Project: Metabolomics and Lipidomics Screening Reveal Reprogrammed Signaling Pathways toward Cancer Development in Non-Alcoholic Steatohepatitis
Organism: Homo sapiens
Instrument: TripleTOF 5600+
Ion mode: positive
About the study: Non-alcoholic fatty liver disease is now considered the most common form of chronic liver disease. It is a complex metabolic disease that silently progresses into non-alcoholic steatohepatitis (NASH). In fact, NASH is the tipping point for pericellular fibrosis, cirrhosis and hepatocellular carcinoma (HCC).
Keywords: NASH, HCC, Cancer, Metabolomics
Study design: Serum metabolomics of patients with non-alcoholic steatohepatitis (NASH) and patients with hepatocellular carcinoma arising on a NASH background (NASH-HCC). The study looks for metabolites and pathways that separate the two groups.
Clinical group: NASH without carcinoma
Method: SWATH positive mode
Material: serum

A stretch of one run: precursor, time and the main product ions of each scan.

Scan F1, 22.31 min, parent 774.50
184.074 / 70%;
185.077 / 14%;
739.467 / 6%;
754.547 / 6%;
755.580 / 6%;
756.558 / 27%;
757.555 / 16%;
758.574 / 19%;
759.574 / 13%;
760.590 / 100%;
761.591 / 50%;
762.594 / 16%;
763.602 / 5%;
766.564 / 4%;
767.549 / 10%;
768.580 / 20%;
769.567 / 12%;
770.544 / 15%;
771.557 / 7%;
772.562 / 11%

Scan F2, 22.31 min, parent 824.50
184.074 / 29%;
761.454 / 7%;
762.453 / 4%;
785.454 / 6%;
786.455 / 4%;
804.559 / 13%;
805.564 / 9%;
806.573 / 100%;
807.579 / 60%;
808.580 / 21%;
809.590 / 8%;
810.607 / 31%;
811.619 / 18%;
812.622 / 13%;
813.615 / 5%;
818.517 / 5%;
820.530 / 44%;
821.534 / 24%;
822.541 / 13%

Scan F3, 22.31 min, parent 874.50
298.995 / 20%;
575.503 / 45%;
576.505 / 18%;
599.503 / 61%;
600.504 / 35%;
601.525 / 73%;
602.525 / 22%;
603.535 / 38%;
604.543 / 17%;
625.515 / 31%;
627.533 / 30%;
628.539 / 21%;
850.559 / 20%;
851.590 / 29%;
852.248 / 20%;
852.579 / 26%;
855.582 / 17%;
856.588 / 20%;
857.515 / 37%;
858.519 / 21%;
859.529 / 48%;
860.531 / 24%;
861.545 / 21%;
864.582 / 24%;
865.593 / 18%;
865.655 / 17%;
870.529 / 22%;
874.499 / 100%

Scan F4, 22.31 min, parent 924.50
298.995 / 26%;
543.225 / 18%;
625.515 / 72%;
626.523 / 20%;
627.534 / 47%;
628.535 / 20%;
844.537 / 19%;
900.519 / 36%;
901.515 / 100%;
902.521 / 87%;
903.555 / 33%;
904.488 / 21%;
905.487 / 19%;
907.522 / 42%;
908.520 / 23%;
909.543 / 43%;
910.611 / 18%;
911.470 / 56%;
911.596 / 15%;
912.456 / 24%;
912.547 / 15%;
913.486 / 15%;
916.578 / 16%;
919.475 / 21%;
920.506 / 19%;
921.491 / 23%;
922.511 / 22%;
924.512 / 84%

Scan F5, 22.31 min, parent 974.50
309.276 / 15%;
741.525 / 31%;
820.523 / 43%;
821.545 / 14%;
844.513 / 19%;
951.402 / 27%;
951.538 / 25%;
952.664 / 15%;
954.423 / 14%;
954.615 / 18%;
955.635 / 17%;
957.641 / 18%;
958.568 / 27%;
960.167 / 24%;
961.462 / 100%;
962.473 / 33%;
963.493 / 72%;
964.491 / 46%;
964.594 / 18%;
965.499 / 46%;
965.656 / 18%;
969.363 / 16%;
969.692 / 22%;
970.382 / 28%;
971.315 / 14%;
971.754 / 20%;
972.403 / 14%;
972.631 / 21%

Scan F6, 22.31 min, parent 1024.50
543.231 / 63%;
725.565 / 33%;
741.549 / 85%;
743.547 / 34%;
798.547 / 82%;
820.526 / 59%;
821.510 / 60%;
821.549 / 30%;
844.519 / 57%;
846.524 / 30%;
961.552 / 58%;
1001.609 / 53%;
1001.801 / 39%;
1002.383 / 40%;
1002.593 / 33%;
1002.696 / 40%;
1008.615 / 56%;
1009.495 / 50%;
1009.585 / 40%;
1011.574 / 49%;
1013.413 / 96%;
1013.580 / 53%;
1014.729 / 33%;
1016.678 / 47%;
1017.718 / 100%;
1018.629 / 47%;
1021.362 / 33%;
1022.574 / 53%

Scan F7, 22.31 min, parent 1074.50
741.526 / 70%;
782.567 / 36%;
820.516 / 39%;
924.522 / 29%;
1011.592 / 20%;
1051.385 / 21%;
1051.765 / 31%;
1052.802 / 21%;
1053.373 / 26%;
1053.840 / 36%;
1055.482 / 21%;
1056.607 / 26%;
1059.636 / 36%;
1060.714 / 31%;
1064.503 / 37%;
1064.742 / 42%;
1065.757 / 37%;
1066.573 / 42%;
1066.779 / 47%;
1067.610 / 31%;
1067.676 / 58%;
1068.333 / 21%;
1068.631 / 52%;
1069.630 / 63%;
1070.344 / 21%;
1071.733 / 37%;
1072.350 / 100%;
1072.648 / 24%

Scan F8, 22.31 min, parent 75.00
51.023 / 9%;
53.004 / 10%;
53.040 / 15%;
55.055 / 8%;
58.031 / 6%;
59.050 / 100%;
60.046 / 46%;
61.031 / 20%;
65.040 / 6%;
67.052 / 5%;
69.044 / 18%;
72.082 / 6%

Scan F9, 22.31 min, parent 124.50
55.055 / 14%;
58.065 / 32%;
59.050 / 100%;
60.046 / 16%;
61.036 / 10%;
65.040 / 56%;
72.082 / 21%;
73.067 / 39%;
77.040 / 30%;
79.055 / 18%;
80.051 / 13%;
81.070 / 25%;
91.055 / 11%;
92.052 / 14%;
93.057 / 12%;
103.054 / 13%;
106.065 / 21%;
107.076 / 17%;
108.083 / 29%;
109.011 / 30%;
109.079 / 15%;
114.091 / 17%;
115.056 / 12%;
118.087 / 65%;
120.080 / 16%;
121.030 / 35%;
121.090 / 11%;
122.099 / 28%

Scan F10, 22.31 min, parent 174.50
57.070 / 9%;
93.062 / 5%;
102.090 / 16%;
105.067 / 4%;
107.086 / 5%;
115.054 / 5%;
131.085 / 6%;
135.106 / 6%;
149.023 / 25%;
150.027 / 5%;
151.119 / 6%;
152.143 / 9%;
157.089 / 6%;
158.096 / 10%;
158.153 / 100%;
159.156 / 10%;
163.040 / 5%;
163.118 / 6%;
168.086 / 5%;
170.096 / 8%;
171.142 / 5%;
172.106 / 6%

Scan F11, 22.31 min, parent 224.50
57.069 / 13%;
77.038 / 14%;
81.069 / 11%;
95.084 / 14%;
121.030 / 16%;
121.101 / 12%;
131.085 / 14%;
135.116 / 11%;
141.003 / 16%;
145.100 / 14%;
149.024 / 100%;
150.027 / 14%;
158.028 / 22%;
159.067 / 15%;
159.115 / 11%;
160.096 / 13%;
177.054 / 14%;
177.128 / 15%;
189.123 / 11%;
205.160 / 71%;
206.165 / 11%;
206.189 / 10%;
207.158 / 13%;
209.150 / 16%;
214.091 / 16%;
217.108 / 17%;
219.176 / 30%;
220.184 / 31%

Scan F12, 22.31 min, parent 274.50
57.071 / 6%;
149.024 / 100%;
150.026 / 13%;
158.154 / 5%;
205.087 / 6%;
256.301 / 6%;
265.252 / 5%;
270.281 / 40%;
271.282 / 10%

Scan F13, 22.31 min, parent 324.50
57.070 / 12%;
67.055 / 10%;
69.070 / 10%;
71.086 / 8%;
81.070 / 18%;
83.086 / 8%;
95.086 / 18%;
97.102 / 10%;
109.101 / 8%;
121.101 / 11%;
123.117 / 8%;
133.103 / 10%;
139.113 / 8%;
185.121 / 20%;
239.241 / 10%;
241.181 / 16%;
263.240 / 18%;
281.251 / 100%;
282.254 / 19%;
297.282 / 10%;
299.264 / 12%;
301.142 / 8%;
307.267 / 37%;
312.364 / 27%;
313.276 / 81%;
314.278 / 18%;
315.258 / 15%;
321.292 / 10%

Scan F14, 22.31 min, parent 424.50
120.081 / 74%;
121.086 / 10%;
129.020 / 7%;
149.024 / 24%;
166.087 / 100%;
167.089 / 15%;
171.138 / 54%;
185.082 / 8%;
195.123 / 27%;
239.148 / 8%;
369.321 / 8%;
391.338 / 12%;
400.328 / 12%;
401.339 / 9%;
403.335 / 8%;
404.315 / 19%;
405.336 / 12%;
407.324 / 8%;
408.289 / 47%;
409.296 / 30%;
410.293 / 11%;
412.311 / 7%;
413.323 / 15%;
414.319 / 9%;
419.338 / 10%;
420.329 / 13%;
421.300 / 10%;
421.339 / 8%

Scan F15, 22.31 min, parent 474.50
89.059 / 24%;
133.086 / 50%;
149.059 / 13%;
177.113 / 18%;
239.148 / 83%;
283.176 / 100%;
284.180 / 18%;
322.346 / 18%;
341.018 / 24%;
401.264 / 12%;
419.359 / 12%;
429.092 / 21%;
433.368 / 13%;
435.361 / 41%;
445.123 / 24%;
446.123 / 13%;
447.348 / 13%;
451.342 / 15%;
452.316 / 31%;
452.395 / 35%;
453.332 / 19%;
455.333 / 12%;
457.351 / 21%;
465.364 / 19%;
468.289 / 58%;
469.293 / 27%;
470.289 / 12%;
471.317 / 12%

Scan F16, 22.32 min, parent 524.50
107.049 / 12%;
133.086 / 15%;
147.067 / 16%;
149.059 / 53%;
167.071 / 32%;
174.887 / 34%;
184.074 / 21%;
281.052 / 60%;
282.050 / 18%;
327.201 / 37%;
415.037 / 19%;
419.351 / 89%;
420.356 / 30%;
475.413 / 100%;
476.415 / 34%;
501.374 / 25%;
503.110 / 18%;
503.402 / 12%;
506.353 / 11%;
507.347 / 13%;
508.580 / 15%;
517.349 / 51%;
518.352 / 15%;
519.136 / 15%;
519.349 / 21%;
520.150 / 12%;
520.332 / 12%;
522.593 / 39%

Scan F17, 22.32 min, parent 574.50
184.073 / 13%;
313.273 / 11%;
371.225 / 16%;
377.339 / 19%;
527.255 / 11%;
543.488 / 9%;
549.433 / 11%;
550.633 / 100%;
551.488 / 12%;
551.633 / 45%;
552.404 / 28%;
552.639 / 12%;
553.415 / 22%;
557.458 / 11%;
559.381 / 11%;
559.464 / 17%;
560.393 / 9%;
561.391 / 43%;
561.478 / 10%;
562.325 / 15%;
562.374 / 12%;
563.356 / 14%;
567.436 / 27%;
568.455 / 13%;
569.435 / 73%;
570.436 / 44%;
571.435 / 20%;
572.451 / 10%

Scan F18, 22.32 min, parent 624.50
263.204 / 28%;
279.233 / 26%;
355.073 / 55%;
356.075 / 24%;
543.234 / 27%;
549.434 / 39%;
550.441 / 17%;
567.441 / 100%;
568.452 / 47%;
585.459 / 81%;
586.459 / 37%;
601.523 / 88%;
602.523 / 39%;
603.510 / 80%;
604.449 / 35%;
604.539 / 21%;
605.415 / 33%;
606.425 / 20%;
607.459 / 34%;
609.453 / 25%;
610.188 / 74%;
611.186 / 49%;
612.188 / 39%;
613.431 / 18%;
613.512 / 22%;
615.469 / 19%;
617.160 / 24%;
621.437 / 22%

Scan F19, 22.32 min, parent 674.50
184.073 / 10%;
355.068 / 7%;
411.293 / 7%;
429.091 / 7%;
495.266 / 24%;
496.268 / 8%;
551.328 / 27%;
552.331 / 11%;
607.389 / 36%;
608.393 / 18%;
650.437 / 7%;
651.462 / 34%;
652.461 / 19%;
653.459 / 13%;
655.494 / 8%;
656.532 / 9%;
658.505 / 10%;
659.428 / 100%;
660.431 / 52%;
661.422 / 35%;
662.428 / 10%;
663.456 / 91%;
664.456 / 54%;
665.454 / 24%;
666.453 / 10%;
667.442 / 6%;
668.534 / 6%;
672.525 / 30%

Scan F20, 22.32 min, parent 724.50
184.074 / 76%;
185.077 / 11%;
682.458 / 9%;
683.462 / 4%;
701.414 / 5%;
703.575 / 100%;
704.578 / 59%;
705.587 / 21%;
706.576 / 8%;
716.549 / 4%;
721.537 / 4%;
722.526 / 4%

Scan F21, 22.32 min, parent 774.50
184.073 / 67%;
185.078 / 12%;
739.464 / 6%;
754.539 / 8%;
755.603 / 5%;
756.562 / 30%;
757.553 / 15%;
758.570 / 23%;
759.575 / 14%;
760.587 / 100%;
761.590 / 53%;
762.595 / 20%;
764.547 / 4%;
766.558 / 5%;
767.554 / 10%;
768.578 / 22%;
769.575 / 15%;
770.550 / 13%;
771.539 / 6%;
772.566 / 12%

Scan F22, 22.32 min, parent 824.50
184.075 / 29%;
761.462 / 8%;
785.449 / 7%;
804.556 / 14%;
805.563 / 10%;
806.572 / 100%;
807.576 / 86%;
808.579 / 24%;
809.583 / 8%;
810.604 / 28%;
811.610 / 19%;
812.622 / 11%;
813.612 / 5%;
820.529 / 45%;
821.536 / 23%;
822.544 / 13%

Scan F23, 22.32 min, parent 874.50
298.995 / 31%;
575.508 / 76%;
576.511 / 27%;
599.504 / 78%;
600.507 / 42%;
601.520 / 83%;
602.531 / 38%;
603.539 / 46%;
625.519 / 40%;
627.526 / 33%;
806.580 / 23%;
820.525 / 23%;
850.565 / 45%;
851.262 / 28%;
851.570 / 27%;
852.250 / 24%;
853.255 / 17%;
854.545 / 17%;
857.522 / 38%;
858.540 / 29%;
859.531 / 21%;
860.543 / 19%;
861.523 / 21%;
862.553 / 21%;
863.540 / 16%;
868.529 / 18%;
870.563 / 19%;
874.504 / 100%

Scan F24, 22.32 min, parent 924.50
298.994 / 26%;
625.518 / 67%;
626.519 / 29%;
627.533 / 60%;
628.539 / 17%;
844.514 / 18%;
848.551 / 13%;
885.566 / 21%;
887.566 / 30%;
900.507 / 24%;
901.504 / 100%;
902.515 / 61%;
903.468 / 14%;
903.519 / 32%;
907.534 / 27%;
908.523 / 28%;
909.546 / 27%;
910.539 / 34%;
911.480 / 41%;
912.451 / 17%;
913.493 / 18%;
914.453 / 15%;
914.640 / 14%;
919.473 / 18%;
921.474 / 38%;
921.626 / 15%;
922.611 / 18%;
924.503 / 88%

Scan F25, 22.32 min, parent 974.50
506.243 / 16%;
820.532 / 25%;
821.519 / 31%;
950.583 / 22%;
951.537 / 47%;
952.419 / 13%;
952.632 / 20%;
953.543 / 20%;
954.596 / 15%;
954.734 / 15%;
956.613 / 33%;
958.671 / 24%;
959.167 / 13%;
959.677 / 20%;
960.706 / 19%;
961.456 / 100%;
962.457 / 47%;
962.610 / 15%;
963.468 / 73%;
964.469 / 52%;
965.469 / 17%;
966.498 / 35%;
969.632 / 17%;
970.322 / 28%;
970.688 / 28%;
971.412 / 15%;
972.336 / 12%;
972.638 / 26%

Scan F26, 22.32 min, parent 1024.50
677.131 / 27%;
741.532 / 71%;
742.521 / 57%;
820.524 / 100%;
821.525 / 45%;
979.614 / 27%;
1001.613 / 28%;
1002.727 / 33%;
1003.336 / 33%;
1005.400 / 38%;
1005.771 / 33%;
1006.421 / 22%;
1006.696 / 25%;
1007.667 / 42%;
1008.590 / 27%;
1009.416 / 27%;
1009.674 / 33%;
1013.755 / 22%;
1014.488 / 33%;
1015.669 / 28%;
1016.593 / 33%;
1016.773 / 33%;
1017.319 / 39%;
1019.807 / 42%;
1020.704 / 61%;
1020.799 / 22%;
1021.747 / 22%;
1022.433 / 25%

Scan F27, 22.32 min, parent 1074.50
543.224 / 29%;
545.223 / 27%;
741.518 / 44%;
820.524 / 49%;
821.543 / 25%;
844.534 / 30%;
848.524 / 33%;
921.455 / 23%;
1052.609 / 43%;
1052.875 / 25%;
1053.645 / 31%;
1055.663 / 25%;
1057.672 / 31%;
1059.524 / 28%;
1060.598 / 100%;
1062.612 / 47%;
1064.804 / 31%;
1067.668 / 75%;
1068.440 / 28%;
1068.674 / 28%;
1069.630 / 31%;
1070.678 / 69%;
1070.794 / 25%;
1071.006 / 25%;
1071.621 / 19%;
1071.718 / 28%;
1071.834 / 19%;
1074.494 / 25%

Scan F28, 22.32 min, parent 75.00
51.024 / 7%;
53.001 / 14%;
53.040 / 7%;
58.031 / 5%;
59.050 / 100%;
60.044 / 44%;
61.034 / 9%;
65.041 / 4%;
69.044 / 17%

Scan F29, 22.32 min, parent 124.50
51.022 / 16%;
58.066 / 22%;
59.049 / 100%;
59.074 / 17%;
60.045 / 25%;
61.036 / 16%;
65.038 / 66%;
70.066 / 16%;
72.082 / 17%;
73.065 / 23%;
77.039 / 32%;
79.054 / 31%;
81.069 / 13%;
91.055 / 16%;
92.054 / 13%;
93.057 / 29%;
100.077 / 17%;
106.065 / 25%;
107.071 / 17%;
108.083 / 24%;
109.010 / 49%;
114.094 / 20%;
118.089 / 80%;
119.084 / 16%;
120.081 / 17%;
121.030 / 47%;
121.068 / 14%;
122.095 / 46%

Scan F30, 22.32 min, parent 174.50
57.069 / 8%;
77.038 / 4%;
93.059 / 7%;
102.090 / 16%;
117.060 / 5%;
135.103 / 7%;
149.021 / 21%;
150.026 / 5%;
152.143 / 7%;
158.097 / 7%;
158.153 / 100%;
159.155 / 14%;
162.092 / 5%;
163.041 / 5%;
168.084 / 4%;
170.095 / 8%;
171.098 / 4%;
172.102 / 6%
